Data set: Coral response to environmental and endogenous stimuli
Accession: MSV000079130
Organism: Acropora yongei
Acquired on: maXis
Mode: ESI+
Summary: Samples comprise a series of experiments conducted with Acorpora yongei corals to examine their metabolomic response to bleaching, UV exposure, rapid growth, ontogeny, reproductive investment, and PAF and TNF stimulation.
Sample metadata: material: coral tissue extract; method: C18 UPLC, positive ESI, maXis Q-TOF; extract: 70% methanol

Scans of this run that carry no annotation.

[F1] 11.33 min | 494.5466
65.8943 ... 0.306
158.9647 ... 0.643
200.9505 ... 0.331
205.0792 ... 0.331
208.9390 ... 0.419
213.0090 ... 0.287
216.9248 ... 0.262
221.0863 ... 0.425
226.9516 ... 1.000
242.2751 ... 0.306
243.2903 ... 0.231
261.1869 ... 0.231
265.9818 ... 0.337
318.2398 ... 0.331
347.2224 ... 0.294
357.1322 ... 0.337
473.2804 ... 0.256
492.3938 ... 0.250

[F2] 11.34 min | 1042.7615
106.9508 ... 0.196
226.9506 ... 1.000
294.9350 ... 0.232
301.1992 ... 0.180
353.0489 ... 0.187
362.9256 ... 0.453
363.9255 ... 0.190
430.9120 ... 0.534
498.9031 ... 0.562
527.4390 ... 0.193
566.8873 ... 0.830
567.8863 ... 0.174
634.8784 ... 0.717
702.8732 ... 0.206
703.8751 ... 0.206
735.3589 ... 0.187
742.9067 ... 0.296
770.8535 ... 0.444

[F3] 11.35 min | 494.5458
135.0005 ... 0.513
158.9662 ... 1.000
200.9594 ... 0.487
226.9465 ... 1.000
227.9512 ... 0.333
232.0530 ... 0.387
253.8676 ... 0.396
270.3169 ... 0.469
278.2831 ... 0.469
293.1780 ... 0.324
299.1097 ... 0.306
409.2115 ... 0.496
411.3481 ... 0.360
421.1823 ... 0.459
475.3401 ... 0.324
479.2751 ... 0.387
492.3775 ... 0.369
492.5674 ... 0.378

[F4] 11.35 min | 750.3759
148.9322 ... 0.118
165.0171 ... 0.101
226.9515 ... 0.169
232.0378 ... 0.091
267.9692 ... 0.088
271.9782 ... 0.098
362.9270 ... 0.237
405.3358 ... 0.096
508.5877 ... 0.091
611.5195 ... 0.088
664.3170 ... 0.103
666.8535 ... 0.086
709.3800 ... 0.914
710.3870 ... 0.290
711.0722 ... 0.093
711.3923 ... 1.000
712.3884 ... 0.247
748.5267 ... 0.101

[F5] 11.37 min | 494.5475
107.0850 ... 0.221
134.9987 ... 0.243
158.9677 ... 0.304
189.0528 ... 0.226
192.9999 ... 0.177
222.9735 ... 0.348
226.9542 ... 1.000
237.0584 ... 0.221
242.2869 ... 0.276
261.1465 ... 0.326
271.3033 ... 0.309
324.1587 ... 0.304
357.1529 ... 0.199
434.2098 ... 0.204
466.2390 ... 0.331
489.5040 ... 0.210
491.9067 ... 0.215
492.3084 ... 0.193

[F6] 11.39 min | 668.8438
158.9640 ... 0.416
200.9499 ... 0.232
226.9541 ... 0.949
275.0910 ... 0.178
284.2739 ... 0.151
294.9392 ... 0.157
362.9315 ... 1.000
430.9167 ... 0.693
472.9163 ... 0.157
498.8943 ... 0.193
513.4283 ... 0.220
533.1126 ... 0.151
535.0581 ... 0.202
543.4461 ... 0.148
566.8990 ... 0.325
566.9905 ... 0.181
634.8967 ... 0.238
666.6639 ... 0.199

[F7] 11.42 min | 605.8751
114.0886 ... 0.188
158.9638 ... 0.295
159.9715 ... 0.188
197.9719 ... 0.270
200.9499 ... 0.671
225.0820 ... 0.185
226.9527 ... 1.000
265.9612 ... 0.567
333.9448 ... 0.182
336.9542 ... 0.201
363.2976 ... 0.207
385.2412 ... 0.188
406.3867 ... 0.198
410.1909 ... 0.207
432.3696 ... 0.210
467.3474 ... 0.216
480.3960 ... 0.176
521.3900 ... 0.191

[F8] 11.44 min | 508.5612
129.9922 ... 0.478
134.9974 ... 0.896
162.9377 ... 0.761
179.0620 ... 0.687
200.9487 ... 1.000
234.8978 ... 0.642
243.9354 ... 0.612
270.3257 ... 0.702
321.2313 ... 0.836
340.8953 ... 0.941
352.8934 ... 0.597
375.1647 ... 0.582
419.2621 ... 0.776
427.2214 ... 0.582
435.2762 ... 0.567
436.4853 ... 0.761
506.5131 ... 0.866
506.5668 ... 0.866

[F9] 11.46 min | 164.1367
93.0578 ... 0.069
94.0665 ... 0.066
96.0788 ... 0.098
105.0555 ... 0.083
107.0805 ... 0.081
115.0598 ... 0.124
117.0743 ... 0.089
120.0817 ... 0.184
121.0855 ... 0.161
122.0935 ... 0.141
133.0835 ... 0.086
134.0960 ... 0.777
135.1035 ... 1.000
136.1062 ... 0.224
137.1106 ... 0.088
146.0945 ... 0.092
148.1133 ... 0.169
149.1182 ... 0.287

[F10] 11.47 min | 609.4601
90.9782 ... 0.139
135.0089 ... 0.215
181.0795 ... 0.141
197.9744 ... 0.141
200.9502 ... 1.000
226.9501 ... 0.569
243.9369 ... 0.158
263.2016 ... 0.153
265.9652 ... 0.223
267.9659 ... 0.156
270.9735 ... 0.148
271.0108 ... 0.158
336.9292 ... 0.282
338.9162 ... 0.148
431.3558 ... 0.161
482.3652 ... 0.146
540.3467 ... 0.163
545.0433 ... 0.153

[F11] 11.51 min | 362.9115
90.9780 ... 0.184
91.9783 ... 0.106
158.9642 ... 1.000
222.9522 ... 0.037
226.9482 ... 0.124
230.0565 ... 0.276
231.0689 ... 0.106
232.0615 ... 0.182
233.0607 ... 0.093
240.0612 ... 0.117
241.0611 ... 0.095
242.0447 ... 0.065
249.1116 ... 0.106
325.1297 ... 0.091
360.2314 ... 0.106
361.2671 ... 0.076

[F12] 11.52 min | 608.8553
158.9612 ... 0.132
180.1060 ... 0.112
199.9593 ... 0.112
200.9525 ... 1.000
226.9484 ... 0.360
243.9371 ... 0.134
265.9598 ... 0.116
267.9661 ... 0.164
270.9858 ... 0.154
293.1339 ... 0.128
336.9240 ... 0.226
401.3083 ... 0.120
404.9172 ... 0.184
452.3628 ... 0.158
453.3689 ... 0.166
544.3097 ... 0.114
590.4683 ... 0.116
605.5648 ... 0.128
